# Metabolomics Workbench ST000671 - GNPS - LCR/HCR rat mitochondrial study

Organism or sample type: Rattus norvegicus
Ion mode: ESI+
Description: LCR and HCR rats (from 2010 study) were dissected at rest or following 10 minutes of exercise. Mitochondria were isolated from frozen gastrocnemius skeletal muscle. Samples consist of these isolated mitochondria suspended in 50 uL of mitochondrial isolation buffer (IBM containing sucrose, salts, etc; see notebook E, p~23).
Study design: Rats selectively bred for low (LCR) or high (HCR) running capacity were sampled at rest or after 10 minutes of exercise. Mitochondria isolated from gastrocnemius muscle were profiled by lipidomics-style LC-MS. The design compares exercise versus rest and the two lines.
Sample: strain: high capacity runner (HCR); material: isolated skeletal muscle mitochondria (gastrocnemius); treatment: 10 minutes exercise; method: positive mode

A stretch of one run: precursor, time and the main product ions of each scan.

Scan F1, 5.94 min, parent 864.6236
184.073/12;806.567/100;864.623/27

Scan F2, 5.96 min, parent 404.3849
281.045/9;369.353/100;404.385/17

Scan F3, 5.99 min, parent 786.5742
164.007/2;184.074/13;185.076/4;186.078/5;603.535/2;623.506/2;645.483/21;743.460/10
769.513/1;786.578/100

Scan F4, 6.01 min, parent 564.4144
57.072/7;121.070/3;133.084/5;233.190/4;277.210/5;389.355/3;547.334/2;564.415/100

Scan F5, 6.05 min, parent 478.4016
88.113/100;88.330/5

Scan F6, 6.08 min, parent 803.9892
184.072/52;186.069/6;219.169/5;604.548/7;662.532/6;745.476/8;782.569/100;783.551/33
783.581/73;784.571/26

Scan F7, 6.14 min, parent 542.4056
321.252/6;507.332/14;542.406/100

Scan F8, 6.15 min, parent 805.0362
146.982/6;184.072/32;550.330/5;599.504/10;621.483/100;622.483/15;645.479/4;717.569/6
717.592/6;745.474/72;746.482/17;782.565/21;783.567/14;784.578/7;785.571/10

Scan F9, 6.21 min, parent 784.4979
125.000/4;184.073/100;185.076/32;186.078/11

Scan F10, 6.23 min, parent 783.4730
125.000/5;184.073/100;185.076/22;781.070/5

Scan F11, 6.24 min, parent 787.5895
127.002/1;184.073/12;185.074/4;186.078/5;187.080/2;624.500/1;646.489/7;664.506/1
744.465/2;744.490/1;758.578/1;782.559/1;783.554/1;783.587/2;787.587/100

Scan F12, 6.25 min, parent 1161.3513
184.073/9;758.569/88;759.570/37;780.543/29;780.573/8;781.542/23;781.580/4;782.563/100
783.541/7;783.579/14;804.540/15;805.550/20;806.526/5;807.559/6

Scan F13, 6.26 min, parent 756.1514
184.071/100;550.489/7

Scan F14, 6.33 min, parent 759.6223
125.000/7;184.073/100;185.076/33;757.149/5

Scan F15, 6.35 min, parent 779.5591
184.073/12;580.536/13;607.548/4;624.503/19;637.518/5;638.522/46;758.566/14;759.562/7
779.555/100

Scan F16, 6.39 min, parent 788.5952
184.073/10;185.077/4;186.077/4;187.080/1;603.533/5;625.512/1;647.502/13;665.507/1
745.452/1;745.489/1;784.585/2;786.090/1;788.596/100

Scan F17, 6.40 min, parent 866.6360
184.074/15;626.517/6;681.586/9;725.540/12;808.583/100;866.633/28

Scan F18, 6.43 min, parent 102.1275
58.068/3;60.048/34;60.085/19;102.129/100

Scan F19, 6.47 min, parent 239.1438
77.039/5;89.066/11;105.033/12;127.050/39;163.075/37;239.140/100

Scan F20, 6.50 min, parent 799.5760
184.074/100;185.077/34;186.077/24;392.282/7;581.361/7;784.584/5

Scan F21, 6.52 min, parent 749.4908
266.284/5;279.269/4;364.261/50;365.264/35;385.274/86;386.277/100;508.280/5;509.284/7
607.507/6;608.511/40;731.518/7

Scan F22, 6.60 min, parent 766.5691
184.073/14;341.305/10;625.517/100

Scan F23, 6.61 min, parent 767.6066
184.073/13;341.306/5;342.308/5;625.517/8;626.521/100

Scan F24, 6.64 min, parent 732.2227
124.998/4;184.072/100;185.075/5;589.519/5;590.520/5;713.576/4

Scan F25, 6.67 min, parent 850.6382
184.072/25;341.297/5;365.257/10;387.292/6;627.546/8;651.504/5;651.532/26;750.520/14
751.532/7;751.552/12;762.586/26;762.610/6;763.572/5;763.591/16;790.497/20;790.518/5
792.583/97;792.629/10;850.635/100

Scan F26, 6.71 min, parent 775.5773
385.272/87;386.276/100;390.277/50;391.279/37;508.277/6;509.289/8;634.522/54;757.535/6

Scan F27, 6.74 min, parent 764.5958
184.072/10;185.076/4;186.077/4;187.081/1;378.275/3;379.280/4;380.285/2;385.272/4
386.278/7;387.278/5;579.535/18;622.537/1;623.516/9;746.543/1;764.587/100

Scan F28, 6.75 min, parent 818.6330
184.073/33;677.547/11;760.584/100

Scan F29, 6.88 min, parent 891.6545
651.534/88;788.466/7;792.551/100;831.499/31;891.654/13

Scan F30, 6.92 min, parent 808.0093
124.999/5;184.073/100;185.076/15;652.540/19;666.562/6;749.514/5;786.602/17;787.604/18

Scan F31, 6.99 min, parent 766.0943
280.292/13;293.279/10;294.283/7;378.278/30;378.304/9;379.279/32;380.278/6;387.288/76
388.293/100;434.293/5;510.282/5;580.534/19;624.505/6;624.543/75;625.519/27;625.553/35
707.488/8;723.476/4;764.102/9

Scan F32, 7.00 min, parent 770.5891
341.303/4;342.307/6;627.532/9;628.536/14;629.540/100

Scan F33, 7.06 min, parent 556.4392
89.061/6;133.088/5;265.270/30;266.296/4;538.547/37;539.430/16;556.446/100

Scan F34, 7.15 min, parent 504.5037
151.088/100;151.100/50

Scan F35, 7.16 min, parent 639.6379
88.113/24;264.258/2;264.268/7;264.274/4;510.286/4;534.529/21;552.550/6;566.358/4
622.318/19;622.415/20;639.637/100

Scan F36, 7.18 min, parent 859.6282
184.072/10;225.104/6;490.270/100;635.529/5;635.544/10;676.515/5;676.550/12;758.537/5
758.556/9;760.582/9;799.531/40;800.521/17;800.607/4;801.621/26

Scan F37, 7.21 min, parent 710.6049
311.294/100;693.467/11

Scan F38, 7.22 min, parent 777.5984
307.298/4;385.273/88;386.277/100;392.292/53;393.295/43;508.281/5;509.283/7;635.537/4
636.539/51;759.550/7

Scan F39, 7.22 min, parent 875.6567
184.074/10;385.271/19;392.290/14;492.343/5;651.526/9;762.604/28;771.462/4;774.582/4
776.552/53;776.597/7;788.594/12;788.626/14;814.499/5;815.457/7;815.510/100;816.522/4
875.664/29

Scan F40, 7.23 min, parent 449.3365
59.062/100
